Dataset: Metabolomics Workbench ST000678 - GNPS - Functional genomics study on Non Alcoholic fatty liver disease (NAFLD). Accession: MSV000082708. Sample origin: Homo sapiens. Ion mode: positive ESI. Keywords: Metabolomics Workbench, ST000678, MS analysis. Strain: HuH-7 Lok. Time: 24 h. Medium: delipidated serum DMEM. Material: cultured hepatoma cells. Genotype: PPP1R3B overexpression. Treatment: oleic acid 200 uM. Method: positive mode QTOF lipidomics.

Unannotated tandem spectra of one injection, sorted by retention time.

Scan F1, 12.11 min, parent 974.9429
* 957.9208 -> 7
* 957.8865 -> 6
* 879.7909 -> 4
* 703.7043 -> 7
* 701.6854 -> 17
* 675.6664 -> 100
* 673.6500 -> 3
* 673.6000 -> 13
* 673.5695 -> 2
* 649.6454 -> 12
* 649.5858 -> 8
* 647.6245 -> 4
* 647.5945 -> 4
* 631.5777 -> 3
* 623.5775 -> 3
* 619.5853 -> 2
* 603.5333 -> 12
* 369.3539 -> 8

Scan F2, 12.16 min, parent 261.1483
* 244.1964 -> 28
* 242.9707 -> 45
* 200.0593 -> 31
* 161.0752 -> 37
* 141.0089 -> 9
* 98.9762 -> 100

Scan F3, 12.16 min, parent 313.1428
* 313.1458 -> 65
* 296.2132 -> 5
* 278.2086 -> 5
* 269.0379 -> 8
* 267.2204 -> 4
* 211.1206 -> 2
* 205.0844 -> 38
* 179.1396 -> 3
* 175.1515 -> 3
* 149.0238 -> 100
* 145.0966 -> 4
* 123.1095 -> 2
* 110.0561 -> 3
* 91.0547 -> 82
* 88.1122 -> 3
* 74.0988 -> 3

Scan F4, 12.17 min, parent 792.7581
* 792.7651 -> 96
* 775.7374 -> 12
* 775.7104 -> 9
* 749.5098 -> 8
* 651.5591 -> 17
* 651.5349 -> 32
* 607.5717 -> 7
* 547.4642 -> 10
* 521.4519 -> 15
* 493.4307 -> 14
* 383.3646 -> 85
* 381.3497 -> 30
* 369.3520 -> 100
* 313.2950 -> 10
* 301.2973 -> 9
* 301.2842 -> 10
* 287.2714 -> 9
* 161.1332 -> 7

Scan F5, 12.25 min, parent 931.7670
* 928.8745 -> 3
* 914.8279 -> 11
* 896.8171 -> 3
* 658.5795 -> 3
* 649.5105 -> 4
* 632.5688 -> 100
* 631.5652 -> 53
* 630.5579 -> 8
* 629.5457 -> 3
* 606.5529 -> 8
* 605.5457 -> 5
* 604.5383 -> 52
* 603.5372 -> 29

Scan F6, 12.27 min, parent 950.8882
* 950.8924 -> 100
* 933.8687 -> 2
* 677.6271 -> 4
* 651.6070 -> 64
* 649.5923 -> 70
* 623.5769 -> 22
* 621.5645 -> 2
* 595.5453 -> 1
* 369.3526 -> 3
* 367.3352 -> 3

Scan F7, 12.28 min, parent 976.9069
* 976.9074 -> 100
* 959.8950 -> 1
* 703.6545 -> 4
* 677.6283 -> 17
* 675.6099 -> 11
* 651.6075 -> 10
* 649.5933 -> 43
* 623.5757 -> 8
* 621.5615 -> 11
* 593.5353 -> 1
* 591.5272 -> 1
* 369.3510 -> 2
* 367.3334 -> 1

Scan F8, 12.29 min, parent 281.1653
* 281.1643 -> 27
* 207.0908 -> 19
* 206.0878 -> 11
* 205.0862 -> 5
* 151.0281 -> 100
* 150.0261 -> 78
* 149.0231 -> 57
* 123.0325 -> 3
* 122.0327 -> 3
* 121.0291 -> 3

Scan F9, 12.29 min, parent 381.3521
* 381.3521 -> 81
* 311.2736 -> 7
* 299.2735 -> 11
* 257.2251 -> 3
* 231.2151 -> 3
* 229.2012 -> 2
* 217.1934 -> 3
* 203.1823 -> 2
* 191.1787 -> 4
* 189.1591 -> 4
* 187.1490 -> 4
* 173.1342 -> 2
* 149.1285 -> 3
* 149.0189 -> 2
* 123.1162 -> 2
* 103.1320 -> 38
* 102.1279 -> 100
* 60.0839 -> 2

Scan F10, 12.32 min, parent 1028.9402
* 1028.9384 -> 100
* 1011.8864 -> 2
* 729.6660 -> 4
* 705.6546 -> 1
* 701.6253 -> 13
* 677.6384 -> 2
* 675.6101 -> 3
* 673.5801 -> 2
* 651.6057 -> 2
* 649.5889 -> 38
* 647.5837 -> 3
* 647.5563 -> 1
* 623.5742 -> 10
* 621.5783 -> 2
* 621.5533 -> 3
* 603.5529 -> 2
* 369.3467 -> 2
* 367.3345 -> 1

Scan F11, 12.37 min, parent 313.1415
* 313.1382 -> 47
* 296.2002 -> 4
* 269.0327 -> 4
* 229.1998 -> 2
* 205.0831 -> 31
* 149.0231 -> 100
* 119.0872 -> 2
* 105.0692 -> 3
* 105.0292 -> 3
* 95.0841 -> 4
* 91.0545 -> 72
* 65.0416 -> 3
